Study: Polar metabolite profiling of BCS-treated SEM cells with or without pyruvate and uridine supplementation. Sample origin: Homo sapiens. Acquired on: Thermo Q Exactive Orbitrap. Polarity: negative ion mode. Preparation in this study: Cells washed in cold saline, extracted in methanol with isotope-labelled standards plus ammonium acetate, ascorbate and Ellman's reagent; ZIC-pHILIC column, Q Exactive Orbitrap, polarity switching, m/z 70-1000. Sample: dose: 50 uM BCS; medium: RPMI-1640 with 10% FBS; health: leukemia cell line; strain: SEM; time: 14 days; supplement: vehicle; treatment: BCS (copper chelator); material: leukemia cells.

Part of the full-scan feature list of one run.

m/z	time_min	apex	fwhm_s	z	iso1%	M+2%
130.033	12.44	1.1e5	9	-	-	-
88.988	12.44	9.7e4	25	-	-	-
354.960	12.44	9.6e4	8	-	-	-
154.051	12.44	9.3e4	6	-	-	-
306.083	12.44	8.5e4	11	-	-	-
243.062	12.44	7.2e4	9	-	-	-
245.039	12.44	6.0e4	5	-	-	-
225.150	12.44	5.9e4	5	-	-	-
253.002	12.44	5.6e4	5	-	-	-
525.054	12.46	1.0e5	11	1	18	-
87.009	12.46	3.4e5	341	-	-	-
609.168	12.46	1.7e5	7	1	17	-
351.057	12.46	1.4e5	17	-	-	-
149.010	12.46	1.2e5	181	-	-	-
192.023	12.46	1.2e5	18	-	-	-
153.946	12.46	1.1e5	6	-	-	-
402.047	12.46	1.1e5	9	-	-	-
261.073	12.46	1.1e5	5	-	-	-
179.056	12.46	1.1e5	97	-	-	-
135.045	12.46	9.1e4	264	-	-	-
229.976	12.46	7.7e4	5	-	-	-
223.134	12.46	6.6e4	5	-	-	-
171.988	12.46	6.0e4	17	-	-	-
227.129	12.46	5.8e4	6	-	-	-
631.149	12.48	1.3e5	8	1	20	-
276.983	12.48	7.7e4	9	-	-	-
326.061	12.49	4.7e5	11	-	-	-
85.029	12.49	3.8e5	17	-	-	-
287.052	12.49	1.2e5	9	-	-	-
137.036	12.49	1.0e5	181	-	-	-
201.113	12.49	9.0e4	331	-	-	-
478.095	12.49	7.0e4	6	-	-	-
424.038	12.49	6.3e4	8	-	-	-
187.061	12.49	6.2e4	322	-	-	-
143.035	12.49	6.0e4	325	-	-	-
319.031	12.51	2.9e5	14	-	-	-
349.042	12.51	1.1e5	13	1	17	-
118.041	12.51	9.3e4	331	-	-	-
166.040	12.51	9.1e4	328	-	-	-
93.019	12.51	8.3e4	9	-	-	-
155.071	12.51	7.6e4	328	-	-	-
170.995	12.51	7.0e4	14	-	-	-
348.043	12.51	6.4e4	8	-	-	-
125.007	12.51	6.2e4	6	-	-	-
145.123	12.51	6.0e4	325	-	-	-
250.145	12.54	1.0e5	21	-	-	-
461.057	12.54	9.8e4	14	-	-	-
339.057	12.54	9.8e4	14	1	9	-
131.071	12.54	8.2e4	331	-	-	-
169.016	12.54	5.7e4	12	-	-	-
116.035	12.56	8.9e4	329	-	-	-
183.103	12.56	8.3e4	329	-	-	-
133.014	12.56	7.0e4	105	-	-	-
96.960	12.56	6.5e4	43	-	-	-
173.082	12.64	8.4e4	328	-	-	-
422.088	12.66	8.9e4	11	1	20	-
112.988	12.67	2.3e5	20	-	-	-
131.035	12.67	1.5e5	325	-	-	-
141.092	12.67	7.3e4	329	-	-	-
175.017	12.67	6.0e4	11	-	-	-
177.029	12.69	1.1e5	108	-	-	-
175.033	12.69	6.4e4	15	-	-	-
565.098	12.71	1.0e5	24	1	19	-
150.002	12.72	1.0e5	332	-	-	-
116.983	12.77	8.5e5	12	1	3	-
198.004	12.77	5.3e5	70	1	11	-
392.047	12.77	2.6e5	21	1	18	-
125.024	12.77	2.5e5	23	-	-	-
80.965	12.80	4.3e5	26	-	-	-
172.025	12.80	4.0e5	22	1	6	-
97.029	12.80	7.6e4	26	-	-	-
159.066	12.82	9.8e4	326	-	-	-
337.042	12.82	9.0e4	14	-	-	-
313.040	12.85	1.0e5	15	-	-	-
112.988	12.87	2.1e5	8	-	-	-
312.036	12.90	7.0e5	15	-	-	-
159.894	12.98	2.3e5	34	-	-	-
156.895	12.98	2.0e5	34	-	-	-
161.894	12.98	1.4e5	33	-	-	-
499.849	12.98	6.0e4	20	1	19	46
543.952	13.00	4.8e5	20	1	24	16
579.028	13.00	1.4e5	11	1	16	-
421.872	13.00	6.1e4	20	-	-	-
240.871	13.00	8.8e5	29	-	-	-
521.983	13.00	8.8e5	17	1	12	-
238.870	13.00	6.2e5	28	-	-	-
237.871	13.00	5.9e5	28	-	-	-
234.872	13.00	5.3e5	31	-	-	-
239.871	13.00	3.5e5	28	-	-	-
162.893	13.00	3.3e5	34	-	-	-
160.893	13.00	2.6e5	31	-	-	-
565.936	13.00	6.1e4	20	-	-	-
349.042	13.03	5.5e5	14	1	16	-
236.870	13.03	3.4e5	31	-	-	-
164.896	13.03	1.5e5	28	-	-	-
271.473	13.03	1.4e5	19	2	33	-
318.848	13.03	1.2e5	29	-	-	-
158.893	13.03	1.1e5	34	-	-	-
316.848	13.03	8.4e4	33	-	-	-
98.967	13.03	7.7e4	281	-	-	-
